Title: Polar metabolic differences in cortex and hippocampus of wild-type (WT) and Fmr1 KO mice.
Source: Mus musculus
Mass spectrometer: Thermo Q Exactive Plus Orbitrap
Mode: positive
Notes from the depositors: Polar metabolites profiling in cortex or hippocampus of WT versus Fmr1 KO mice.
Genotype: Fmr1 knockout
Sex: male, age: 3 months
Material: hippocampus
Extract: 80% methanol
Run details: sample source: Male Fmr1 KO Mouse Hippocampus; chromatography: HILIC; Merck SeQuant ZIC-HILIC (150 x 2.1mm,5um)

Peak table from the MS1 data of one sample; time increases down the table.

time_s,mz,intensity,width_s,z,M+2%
454,829.899,9.4e4,15,-,-
454,222.097,9.1e4,25,-,-
454,125.107,7.3e4,10,-,-
454,389.104,7.2e4,15,-,-
454,120.102,6.0e4,13,-,-
454,118.082,5.9e4,13,-,-
456,406.132,4.9e5,19,1,-
456,441.155,1.1e5,17,-,-
456,127.050,1.0e5,16,-,-
456,400.132,9.1e4,15,-,-
456,372.083,8.2e4,16,-,-
456,278.993,7.9e4,16,-,-
456,125.071,7.6e4,26,-,-
456,300.975,7.5e4,13,-,-
456,117.102,6.0e4,16,-,-
456,109.076,5.5e4,6,-,-
456,360.140,4.9e4,13,-,-
457,222.998,3.8e5,19,-,-
457,322.107,2.1e5,20,-,-
457,275.135,1.8e5,20,-,-
457,140.995,1.4e5,15,-,-
457,270.119,1.4e5,22,-,-
457,422.105,1.1e5,16,-,-
457,384.150,1.0e5,22,-,-
457,244.980,1.0e5,20,-,-
457,902.759,7.2e4,10,-,-
457,304.096,6.0e4,10,-,-
457,143.118,5.6e4,10,-,-
459,144.982,6.1e5,6,-,-
459,300.165,5.3e5,17,1,-
459,146.980,2.7e5,7,-,-
459,82.014,2.5e5,103,-,-
459,293.063,2.5e5,16,-,-
459,766.375,1.7e5,12,-,-
459,947.742,1.6e5,13,-,-
459,429.208,1.4e5,23,-,-
459,271.143,7.5e4,22,-,-
459,255.107,6.5e4,10,-,-
459,124.041,5.7e4,16,-,-
459,80.050,5.5e4,13,-,-
